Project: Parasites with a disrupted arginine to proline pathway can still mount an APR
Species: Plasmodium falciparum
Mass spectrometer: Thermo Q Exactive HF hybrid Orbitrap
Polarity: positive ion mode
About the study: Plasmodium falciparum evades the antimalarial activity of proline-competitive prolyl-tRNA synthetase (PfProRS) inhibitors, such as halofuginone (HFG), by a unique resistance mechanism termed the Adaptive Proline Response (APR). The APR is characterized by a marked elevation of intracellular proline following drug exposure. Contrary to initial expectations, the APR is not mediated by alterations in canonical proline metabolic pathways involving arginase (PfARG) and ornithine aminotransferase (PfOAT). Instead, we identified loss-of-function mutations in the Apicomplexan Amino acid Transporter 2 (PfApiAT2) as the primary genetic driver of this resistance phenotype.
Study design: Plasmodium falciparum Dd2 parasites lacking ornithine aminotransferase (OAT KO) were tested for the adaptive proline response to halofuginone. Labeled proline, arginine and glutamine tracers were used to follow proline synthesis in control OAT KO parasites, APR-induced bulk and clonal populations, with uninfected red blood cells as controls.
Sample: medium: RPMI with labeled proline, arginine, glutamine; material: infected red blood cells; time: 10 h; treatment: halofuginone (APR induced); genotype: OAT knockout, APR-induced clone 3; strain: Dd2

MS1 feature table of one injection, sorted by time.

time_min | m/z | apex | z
7.25 | 118.065 | 4.8e5 | -
7.25 | 118.086 | 4.2e5 | -
7.26 | 102.128 | 7.5e5 | -
7.26 | 158.027 | 1.3e6 | -
7.26 | 141.959 | 1.2e6 | 1
7.27 | 666.434 | 1.1e6 | 1
7.27 | 130.159 | 5.2e5 | -
7.27 | 731.606 | 1.9e6 | 1
7.27 | 279.093 | 8.1e5 | -
7.27 | 318.167 | 6.5e5 | -
7.27 | 672.421 | 6.5e5 | 1
7.27 | 194.115 | 4.2e5 | -
7.28 | 132.102 | 1.9e6 | -
7.29 | 100.076 | 2.4e6 | -
7.29 | 705.590 | 1.0e6 | 1
7.29 | 216.085 | 8.6e5 | -
7.29 | 729.590 | 7.5e5 | 1
7.29 | 158.027 | 1.2e6 | -
7.29 | 118.065 | 4.8e5 | -
7.29 | 141.000 | 4.8e5 | -
7.30 | 132.102 | 2.8e6 | 1
7.30 | 86.096 | 1.1e6 | 1
7.30 | 102.128 | 7.6e5 | -
7.32 | 102.128 | 7.2e5 | -
7.32 | 184.073 | 8.3e5 | -
7.33 | 187.225 | 8.4e5 | -
7.33 | 260.124 | 8.4e5 | 1
7.33 | 172.133 | 4.2e5 | -
7.33 | 141.959 | 4.7e5 | -
7.34 | 78.173 | 5.2e5 | -
7.35 | 187.225 | 6.0e5 | -
7.35 | 636.423 | 1.5e6 | 1
7.35 | 184.073 | 1.3e6 | 1
7.35 | 124.087 | 8.6e5 | -
7.36 | 146.165 | 7.5e5 | -
7.36 | 130.159 | 4.8e5 | -
7.36 | 78.174 | 4.1e5 | -
7.37 | 701.558 | 1.4e6 | 1
7.37 | 86.096 | 8.8e5 | -
7.37 | 78.174 | 7.1e5 | -
7.37 | 158.027 | 1.2e6 | -
7.37 | 146.165 | 8.3e5 | -
7.37 | 187.225 | 7.3e5 | -
7.38 | 226.951 | 2.8e6 | -
7.38 | 198.185 | 3.3e6 | -
7.38 | 196.170 | 2.6e6 | -
7.38 | 100.076 | 2.3e6 | -
7.38 | 90.977 | 1.8e6 | -
7.38 | 124.087 | 8.3e5 | -
7.38 | 104.107 | 7.0e5 | 1
7.39 | 158.964 | 2.9e6 | -
7.39 | 158.027 | 1.3e6 | -
7.39 | 86.096 | 8.5e5 | -
7.39 | 689.558 | 5.5e5 | 1
7.39 | 141.000 | 4.6e5 | -
7.39 | 74.096 | 3.5e6 | -
7.40 | 102.128 | 7.1e5 | -
7.40 | 187.225 | 6.9e5 | -
7.40 | 100.076 | 2.1e6 | -
7.40 | 247.144 | 9.6e5 | 1
7.40 | 144.982 | 4.7e5 | -
7.41 | 793.543 | 8.3e5 | 1
7.41 | 723.540 | 6.2e5 | 1
7.42 | 236.071 | 1.5e6 | -
7.42 | 269.126 | 1.4e6 | 1
7.42 | 159.967 | 8.0e5 | -
7.42 | 196.170 | 1.5e6 | -
7.42 | 711.540 | 5.0e5 | 1
7.43 | 697.524 | 7.6e5 | 1
7.44 | 236.071 | 3.0e6 | -
7.44 | 74.096 | 1.2e6 | -
7.45 | 158.960 | 7.0e5 | -
7.46 | 737.358 | 1.3e6 | -
7.47 | 668.869 | 2.9e6 | 1
7.47 | 70.540 | 6.1e5 | -
7.47 | 107.727 | 6.0e5 | -
7.47 | 669.371 | 6.0e5 | 2
7.47 | 90.730 | 5.6e5 | -
7.47 | 107.728 | 4.8e5 | -
7.47 | 85.648 | 4.1e5 | -
7.48 | 703.364 | 9.3e5 | -
7.48 | 78.094 | 5.3e5 | -
7.48 | 132.003 | 6.7e5 | -
7.48 | 185.115 | 4.9e5 | -
7.48 | 160.968 | 7.9e5 | -
7.49 | 771.351 | 1.2e6 | -
7.49 | 296.943 | 5.5e5 | -
7.50 | 158.960 | 6.3e5 | -
7.50 | 304.058 | 4.2e5 | -
7.50 | 74.096 | 1.1e6 | -
7.51 | 430.931 | 4.6e5 | -
7.55 | 216.923 | 2.8e6 | -
7.55 | 226.945 | 1.3e6 | -
7.55 | 304.894 | 9.8e5 | -
7.55 | 420.884 | 9.4e5 | -
7.55 | 352.897 | 8.9e5 | -
7.55 | 218.920 | 8.2e5 | -
7.55 | 440.869 | 6.1e5 | -
7.55 | 488.872 | 5.4e5 | -
7.55 | 372.881 | 4.6e5 | -
7.55 | 80.948 | 4.7e5 | -
7.57 | 194.115 | 6.8e5 | -
7.57 | 102.128 | 1.0e6 | -
7.57 | 146.165 | 4.9e5 | 1
7.58 | 218.920 | 4.3e5 | -
7.59 | 170.100 | 9.1e5 | -
7.59 | 141.000 | 5.4e5 | -
7.59 | 158.027 | 1.2e6 | -
7.59 | 80.131 | 1.2e6 | -
7.59 | 99.092 | 4.7e5 | -
7.60 | 100.076 | 2.2e6 | -
7.60 | 182.985 | 6.2e5 | -
7.61 | 118.123 | 7.0e5 | -
7.62 | 158.027 | 1.4e6 | -
7.62 | 80.131 | 2.7e6 | 1
7.62 | 164.930 | 1.4e6 | -
7.62 | 118.065 | 4.7e5 | 1
7.63 | 142.948 | 1.8e6 | -
7.63 | 232.917 | 2.2e6 | -
7.63 | 306.075 | 2.1e6 | 1
7.63 | 254.899 | 1.8e6 | -
7.63 | 304.894 | 9.5e5 | -
7.63 | 182.985 | 8.5e5 | -
7.63 | 141.959 | 8.3e5 | -
7.63 | 118.086 | 5.5e5 | -
7.63 | 372.881 | 4.1e5 | -
7.64 | 80.131 | 3.4e6 | 1
7.64 | 226.946 | 6.0e5 | -
7.64 | 238.088 | 5.6e5 | -
7.64 | 127.140 | 5.8e5 | 1
7.65 | 158.027 | 1.4e6 | -
7.65 | 216.085 | 8.5e5 | -
7.65 | 102.128 | 8.5e5 | -
7.65 | 594.836 | 7.3e5 | -
7.65 | 662.824 | 4.8e5 | 1
7.65 | 526.849 | 1.0e6 | -
7.66 | 504.867 | 1.1e6 | 1
7.66 | 124.938 | 1.0e6 | -
7.67 | 458.861 | 9.9e5 | 1
7.67 | 182.985 | 9.3e5 | -
7.67 | 124.087 | 7.4e5 | 1
7.67 | 646.807 | 4.2e5 | -
7.67 | 352.876 | 3.1e6 | -
7.67 | 442.845 | 2.3e6 | 1
7.67 | 436.879 | 2.3e6 | -
7.67 | 368.892 | 1.8e6 | 1
7.67 | 186.912 | 1.8e6 | -
7.67 | 390.874 | 1.6e6 | -
7.67 | 510.833 | 1.4e6 | 1
7.67 | 278.923 | 8.9e5 | -
7.67 | 578.820 | 7.6e5 | 1
7.67 | 584.786 | 5.3e5 | -
7.67 | 616.358 | 5.0e5 | 1
7.67 | 420.863 | 4.2e5 | -
7.67 | 124.938 | 1.7e6 | -
7.67 | 80.131 | 1.5e6 | -
7.67 | 144.982 | 6.4e5 | -
7.68 | 102.128 | 8.4e5 | -
7.68 | 684.345 | 4.6e5 | 1
7.68 | 141.959 | 9.6e5 | -
7.69 | 198.186 | 2.7e6 | -
7.69 | 374.858 | 3.3e6 | -
7.69 | 306.870 | 2.4e6 | -
7.69 | 502.825 | 7.9e5 | -
7.69 | 524.807 | 6.0e5 | -
7.69 | 240.925 | 5.7e5 | -
7.69 | 546.789 | 5.0e5 | -
7.69 | 448.811 | 4.7e5 | -
7.70 | 382.865 | 3.6e6 | -
7.70 | 404.847 | 2.4e6 | -
7.70 | 126.137 | 1.9e6 | -
7.70 | 124.938 | 1.7e6 | -
7.70 | 244.896 | 7.5e5 | -
7.70 | 516.799 | 7.1e5 | -
7.70 | 494.817 | 7.0e5 | -
7.70 | 118.123 | 6.8e5 | 1
7.70 | 330.894 | 4.9e5 | -
7.70 | 194.115 | 1.4e6 | 1
7.71 | 426.829 | 1.4e6 | -
7.71 | 102.128 | 1.0e6 | -
7.71 | 216.923 | 8.3e5 | -
7.71 | 140.068 | 4.6e5 | -
7.71 | 141.959 | 1.2e6 | 1
7.71 | 182.985 | 1.1e6 | -
7.71 | 144.982 | 8.6e5 | -
7.71 | 124.087 | 8.4e5 | -
7.72 | 198.185 | 3.4e6 | -
7.72 | 100.076 | 2.5e6 | -
7.72 | 216.085 | 9.3e5 | -
7.72 | 104.071 | 7.7e5 | -
7.72 | 90.073 | 5.1e5 | -
7.73 | 144.982 | 7.2e5 | 1
7.73 | 130.159 | 6.0e5 | -
7.73 | 301.075 | 4.1e5 | 1
7.73 | 216.923 | 6.6e5 | -
7.73 | 106.086 | 5.6e5 | 1
7.74 | 141.959 | 1.6e6 | -
7.74 | 304.894 | 4.7e5 | -
7.74 | 144.982 | 8.8e5 | 1
7.75 | 90.073 | 2.1e6 | -
